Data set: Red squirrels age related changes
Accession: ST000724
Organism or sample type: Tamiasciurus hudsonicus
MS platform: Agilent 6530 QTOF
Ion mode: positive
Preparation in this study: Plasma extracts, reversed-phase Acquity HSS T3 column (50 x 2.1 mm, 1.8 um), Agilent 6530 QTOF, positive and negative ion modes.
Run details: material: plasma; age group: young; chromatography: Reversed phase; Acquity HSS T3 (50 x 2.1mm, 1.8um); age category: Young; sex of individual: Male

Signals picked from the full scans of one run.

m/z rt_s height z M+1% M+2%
176.953 1522 2.7e3 - - -
401.768 1523 4.0e3 2 51 -
849.609 1523 3.2e3 - - -
827.585 1523 2.7e3 - - -
392.780 1524 8.7e3 2 48 -
799.081 1524 3.6e3 - - -
399.295 1525 1.2e4 2 49 -
428.794 1525 3.2e3 - - -
434.772 1525 7.0e3 - - -
805.096 1526 6.1e3 2 99 -
435.773 1526 3.6e3 - - -
437.784 1527 8.1e3 2 57 -
843.590 1527 5.5e3 2 79 -
435.273 1527 3.6e3 - - -
826.075 1527 3.2e3 1 54 -
847.091 1527 3.0e3 - - -
839.620 1528 5.5e3 - - -
841.075 1528 4.4e3 1 62 -
816.595 1528 1.2e4 1 60 -
831.586 1528 1.1e4 2 94 -
363.183 1528 5.6e3 1 25 -
447.283 1528 4.0e3 2 64 -
833.086 1528 3.4e3 1 60 -
914.545 1529 2.6e3 - - -
802.066 1529 2.6e3 - - -
639.495 1530 7.7e3 1 45 11
433.771 1530 3.6e3 - - -
896.566 1530 3.0e3 - - -
774.550 1531 1.1e4 1 57 27
395.756 1531 3.3e3 2 49 -
431.783 1532 4.0e3 2 43 -
392.231 1532 2.8e3 - - -
827.611 1532 2.6e3 - - -
400.777 1532 1.0e4 2 49 -
821.618 1532 7.8e3 - - -
736.550 1532 6.7e3 1 52 19
842.597 1532 5.7e3 - - -
806.582 1532 5.0e3 2 61 -
708.509 1532 3.7e3 1 60 22
810.084 1532 3.6e3 - - -
409.764 1532 2.7e3 - - -
782.584 1533 4.4e3 - - -
792.584 1534 8.8e3 1 58 -
173.962 1534 6.8e3 - - -
778.575 1534 1.3e4 1 50 34
826.081 1534 3.4e3 - - -
804.593 1535 3.0e3 - - -
829.587 1535 2.8e3 - - -
383.756 1535 5.7e3 2 45 -
884.580 1535 3.1e3 - - -
428.774 1535 3.0e3 - - -
750.541 1536 1.6e4 1 48 -
337.168 1536 3.9e3 - - -
783.568 1536 3.4e3 - - -
840.615 1536 2.8e3 - - -
205.988 1536 2.8e3 - - -
633.310 1536 6.2e3 1 46 18
828.590 1536 4.1e3 2 102 -
820.082 1536 3.4e3 - - -
736.614 1536 3.1e3 - - -
902.557 1536 2.8e3 - - -
99.969 1537 1.4e4 - - -
182.970 1537 5.9e3 - - -
520.376 1537 5.0e3 - - -
420.786 1537 4.5e3 2 38 -
98.962 1537 3.2e3 - - -
890.575 1537 2.9e3 - - -
140.995 1537 1.2e4 - - -
753.651 1537 4.4e3 - - -
844.611 1537 3.6e3 - - -
138.972 1537 3.4e3 - - -
862.615 1537 3.0e3 - - -
735.632 1538 5.8e3 1 52 23
840.627 1538 3.1e3 - - -
127.957 1538 8.4e3 - - -
142.990 1538 4.6e3 - - -
126.986 1538 3.5e3 - - -
113.976 1538 3.5e3 - - -
862.623 1538 3.2e3 - - -
821.081 1538 3.2e3 - - -
861.614 1538 3.0e3 - - -
133.932 1538 2.9e3 - - -
145.954 1539 1.7e4 - - -
116.986 1539 5.8e3 - - -
174.958 1539 5.5e3 - - -
159.983 1539 5.2e3 - - -
101.965 1539 5.1e3 - - -
167.010 1539 4.5e3 - - -
880.560 1539 4.2e3 1 74 53
892.550 1539 3.3e3 1 56 63
176.953 1539 3.0e3 - - -
133.930 1539 2.9e3 - - -
110.009 1539 2.7e3 - - -
417.788 1539 1.1e4 2 63 -
605.315 1539 5.3e3 1 37 -
427.775 1539 3.5e3 2 50 -
426.778 1540 5.9e3 2 49 -
815.092 1540 3.1e3 - - -
803.609 1540 3.0e3 - - -
868.560 1540 3.5e3 1 73 63
396.764 1541 4.0e3 2 53 -
872.568 1541 3.9e3 - - -
890.545 1541 3.4e3 1 62 -
734.603 1541 2.7e3 - - -
776.560 1541 1.1e4 1 57 -
422.275 1541 2.7e3 2 51 -
506.361 1542 1.8e4 1 29 7
785.652 1542 1.8e4 - - -
799.600 1542 9.0e3 2 95 -
816.580 1543 8.5e3 2 88 -
421.773 1543 4.2e3 1 33 -
341.180 1543 3.4e3 1 23 -
809.086 1545 6.4e3 1 40 -
787.055 1545 2.7e3 - - -
339.183 1546 8.2e3 - - -
415.282 1546 3.3e3 - - -
405.789 1547 8.1e3 2 58 -
435.285 1547 4.8e3 2 61 -
748.575 1547 2.7e3 - - -
768.551 1547 6.5e3 1 51 -
778.567 1547 5.8e3 2 96 -
392.759 1547 3.1e3 - - -
415.778 1547 2.8e3 - - -
787.604 1548 8.4e3 - - -
805.674 1548 3.8e3 - - -
384.763 1548 8.1e3 2 41 -
786.604 1549 1.6e4 - - -
819.104 1549 3.2e3 1 71 40
425.311 1550 8.3e3 2 48 -
425.808 1550 4.5e3 2 44 -
761.647 1550 6.9e3 1 56 20
929.545 1550 3.5e3 1 71 44
822.622 1551 8.3e3 - - -
605.315 1551 3.5e3 - - -
844.612 1551 3.1e3 1 71 43
878.581 1552 4.2e3 1 62 -
780.571 1552 4.1e3 - - -
505.423 1552 3.3e3 - - -
868.560 1552 7.4e3 1 58 51
823.613 1552 4.5e3 - - -
842.597 1553 4.7e3 1 63 -
820.617 1553 9.8e3 1 54 -
784.595 1553 4.3e3 - - -
811.090 1554 4.4e3 - - -
806.580 1554 2.9e3 - - -
781.577 1554 2.7e3 - - -
798.631 1554 7.0e3 - - -
831.690 1554 4.4e3 - - -
802.605 1554 3.6e3 - - -
760.612 1555 7.1e3 - - -
782.591 1555 5.7e3 - - -
853.663 1555 3.2e3 - - -
139.983 1555 2.7e3 - - -
535.382 1555 2.6e3 - - -
793.673 1556 5.4e3 - - -
872.596 1556 2.7e3 - - -
826.630 1556 7.7e3 1 63 -
848.617 1556 7.6e3 1 55 42
797.631 1556 6.2e3 - - -
818.629 1556 6.0e3 - - -
406.302 1556 5.6e3 2 61 -
575.504 1557 3.7e3 1 51 -
610.541 1557 3.1e3 1 45 -
833.611 1558 4.6e3 - - -
435.784 1559 2.7e3 - - -
956.555 1559 2.6e3 1 61 -
619.294 1559 1.1e4 - - -
435.788 1559 2.7e3 - - -
834.099 1560 3.3e3 1 47 -
906.554 1560 2.7e3 - - -
904.595 1560 4.4e3 1 58 -
898.586 1560 3.2e3 1 56 -
365.199 1560 2.8e3 - - -
916.562 1560 2.7e3 1 76 -
620.297 1561 4.8e3 1 33 -
894.573 1561 8.6e3 1 58 55
955.557 1561 3.2e3 - - -
860.613 1562 1.4e4 1 54 24
776.609 1562 6.4e3 1 53 -
918.561 1562 2.8e3 - - -
760.588 1562 2.8e3 - - -
967.719 1562 7.3e3 1 72 -
438.794 1562 3.0e3 - - -
419.308 1564 3.2e3 2 54 -
799.660 1565 1.3e4 1 56 17
787.615 1565 5.7e3 - - -
837.105 1565 4.9e3 - - -
821.639 1565 9.8e3 - - -
665.511 1565 8.2e3 1 48 15
143.031 1565 4.2e3 - - -
844.615 1566 5.0e3 1 55 33
809.602 1566 4.7e3 - - -
822.635 1567 8.4e3 1 52 -
647.326 1567 6.9e3 1 40 15
773.626 1567 3.0e3 - - -
806.643 1568 9.2e3 1 51 -
780.578 1569 6.2e3 1 61 -
648.588 1569 5.2e3 - - -
820.618 1570 9.5e3 - - -
626.606 1570 2.7e3 - - -
864.644 1570 4.0e3 1 56 -
886.623 1570 3.1e3 1 67 -
798.632 1571 1.1e4 - - -
594.582 1572 1.4e4 1 44 11
576.572 1572 9.1e3 1 45 10
756.590 1572 8.8e3 1 56 -
952.728 1572 5.5e3 1 47 -
650.574 1572 4.6e3 1 54 -
758.574 1572 4.5e3 - - -
699.477 1572 3.9e3 1 67 -
657.486 1572 3.4e3 1 54 -
675.453 1572 2.6e3 - - -
664.587 1573 1.1e4 1 53 17
619.530 1573 8.0e3 1 42 -
329.243 1573 8.0e3 2 48 -
778.573 1573 4.2e3 1 51 -
703.503 1573 3.0e3 - - -
947.697 1573 3.6e3 1 65 -
701.532 1573 3.5e3 - - -
714.454 1573 3.4e3 - - -
770.603 1574 1.1e4 1 57 -
772.616 1574 9.8e3 1 53 20
951.725 1574 7.8e3 - - -
547.384 1574 3.2e3 - - -
851.714 1575 5.6e3 - - -
794.603 1575 5.4e3 1 57 34
791.557 1575 3.6e3 1 61 -
147.954 1575 3.2e3 - - -
823.641 1575 2.7e3 - - -
821.638 1575 7.6e3 - - -
800.668 1575 7.3e3 - - -
706.575 1575 3.0e3 - - -
813.661 1575 2.8e3 - - -
862.629 1576 6.7e3 1 61 -
653.480 1577 1.2e4 1 45 17
730.576 1577 1.0e4 1 54 -
840.646 1577 9.1e3 1 65 24
868.739 1577 7.0e3 1 56 -
875.705 1577 6.2e3 - - -
752.557 1577 4.7e3 1 55 -
852.711 1577 3.6e3 - - -
720.562 1577 3.3e3 1 40 -
882.572 1577 2.6e3 1 62 55
182.970 1578 6.5e3 - - -
787.622 1578 5.8e3 - - -
836.641 1578 6.9e3 - - -
832.654 1578 6.8e3 1 62 -
420.792 1578 5.0e3 2 57 -
155.003 1578 3.7e3 - - -
205.988 1579 3.3e3 - - -
744.587 1579 3.4e3 1 64 29
735.555 1580 4.1e3 1 57 -
167.067 1580 2.7e3 - - -
943.715 1580 2.7e3 1 65 -
837.646 1580 3.7e3 - - -
185.988 1580 3.2e3 - - -
733.547 1580 3.0e3 - - -
820.662 1581 2.7e3 - - -
819.688 1581 3.5e3 - - -
497.281 1582 3.8e3 1 34 -
615.503 1582 3.5e3 - - -
719.558 1582 5.5e3 - - -
760.577 1583 3.6e3 - - -
182.971 1583 6.7e3 - - -
142.990 1583 5.5e3 - - -
74.097 1583 3.0e3 - - -
689.570 1583 2.6e3 - - -
717.546 1584 4.8e3 1 49 -
305.019 1584 2.7e3 - - -
897.694 1584 8.0e3 1 66 28
907.766 1584 4.1e3 1 67 -
475.310 1584 3.3e3 1 32 -
737.569 1585 5.5e3 1 51 -
803.625 1587 2.6e3 - - -
605.315 1588 5.6e3 1 48 18
406.796 1589 6.3e3 2 53 -
868.603 1589 3.6e3 1 79 -
846.632 1589 3.8e3 1 54 -
871.615 1589 2.8e3 - - -
864.616 1589 2.6e3 1 58 -
882.590 1590 7.7e3 1 63 32
824.641 1590 4.7e3 - - -
385.773 1590 4.0e3 2 54 -
422.297 1590 2.8e3 2 51 -
872.598 1590 2.7e3 - - -
754.572 1590 1.1e4 1 47 -
867.608 1590 4.4e3 - - -
806.613 1590 3.4e3 - - -
909.571 1590 2.8e3 1 75 -
863.618 1590 2.7e3 - - -
782.592 1591 4.7e3 1 57 -
442.813 1591 3.7e3 2 50 -
414.313 1591 3.2e3 - - -
591.496 1592 4.3e3 1 38 -
139.982 1592 2.7e3 - - -
969.732 1593 5.2e3 1 69 29
629.512 1594 3.0e3 1 52 -
414.794 1595 3.5e3 2 62 -
870.586 1596 3.1e3 1 68 -
619.296 1596 3.1e3 1 52 -
926.784 1596 4.6e3 - - -
477.364 1596 2.7e3 - - -
909.764 1597 5.4e3 - - -
852.647 1597 3.3e3 - - -
874.629 1597 3.1e3 1 56 -
435.306 1598 6.0e3 2 54 -
933.746 1598 5.5e3 - - -
436.303 1598 3.3e3 2 51 -
811.614 1598 2.7e3 - - -
908.604 1598 8.1e3 1 70 36
893.627 1598 4.4e3 1 77 63
832.634 1598 3.0e3 1 67 -
903.646 1598 2.8e3 - - -
691.528 1599 3.4e3 1 49 -
838.661 1599 3.3e3 - - -
910.766 1599 3.1e3 - - -
932.745 1599 1.5e4 - - -
898.663 1599 3.6e3 - - -
475.318 1599 2.7e3 - - -
618.578 1600 3.1e3 1 53 -
667.527 1600 6.1e3 1 47 19
853.686 1600 3.0e3 - - -
605.475 1600 3.0e3 1 45 -
927.765 1601 3.9e3 - - -
852.683 1602 5.3e3 - - -
701.550 1602 9.3e3 1 53 24
756.598 1602 2.7e3 - - -
733.543 1603 1.4e4 1 51 -
850.631 1603 5.7e3 1 56 -
898.695 1603 4.4e3 1 46 -
828.649 1604 7.7e3 1 57 -
668.586 1604 4.4e3 1 46 -
927.742 1604 3.4e3 - - -
640.621 1605 1.1e4 1 49 15
787.640 1605 4.6e3 - - -
897.693 1605 6.8e3 - - -
820.662 1605 6.5e3 1 59 -
788.625 1605 3.5e3 1 57 -
737.569 1606 4.5e3 - - -
612.558 1607 6.6e3 1 50 14
577.520 1607 9.3e3 1 45 -
317.243 1607 3.9e3 2 47 -
749.552 1608 7.3e3 - - -
745.583 1609 2.7e3 1 53 -
838.632 1609 1.1e4 - - -
427.801 1610 4.7e3 - - -
970.767 1610 3.9e3 1 65 -
947.696 1610 3.6e3 - - -
824.650 1610 3.3e3 1 78 -
839.637 1611 5.9e3 1 68 -
750.555 1611 4.1e3 - - -
630.581 1611 1.2e4 1 43 -
608.598 1611 3.9e3 1 45 -
147.952 1611 2.6e3 - - -
428.304 1612 2.7e3 - - -
567.354 1612 3.8e3 1 40 -
782.596 1612 3.4e3 1 71 66
908.759 1612 3.0e3 - - -
815.678 1614 3.4e3 - - -
689.618 1614 3.2e3 - - -
741.546 1615 4.6e3 1 62 -
927.726 1615 2.7e3 - - -
759.567 1615 5.7e3 - - -
185.110 1615 2.9e3 - - -
823.641 1615 2.8e3 - - -
688.620 1616 7.0e3 - - -
800.652 1616 7.5e3 1 68 25
822.638 1617 4.4e3 - - -
969.740 1617 3.9e3 - - -
758.600 1618 5.5e3 - - -
537.389 1618 2.8e3 1 39 -
850.674 1619 5.2e3 1 64 31
737.569 1619 4.3e3 1 56 25
188.979 1619 3.0e3 - - -
833.703 1619 2.7e3 - - -
953.741 1619 6.3e3 1 65 31
920.743 1619 3.3e3 - - -
791.562 1619 3.1e3 1 56 -
147.954 1619 2.7e3 - - -
991.783 1620 4.0e3 1 51 -
506.888 1620 3.2e3 - - -
984.824 1620 3.2e3 - - -
290.929 1621 2.8e3 - - -
506.385 1621 5.5e3 - - -
989.783 1622 1.6e4 1 61 -
919.736 1622 4.8e3 - - -
734.548 1622 3.1e3 - - -
745.581 1622 2.6e3 1 63 -
811.644 1622 3.0e3 - - -
760.576 1623 2.9e3 - - -
789.676 1624 5.1e3 1 61 -
909.766 1624 3.8e3 - - -
967.782 1624 3.2e3 1 70 -
601.340 1625 1.0e4 1 42 22
919.740 1625 3.8e3 - - -
787.611 1625 3.5e3 - - -
139.982 1625 2.6e3 - - -
339.289 1625 5.6e3 1 28 -
652.588 1625 5.4e3 - - -
758.222 1625 4.2e3 1 76 70
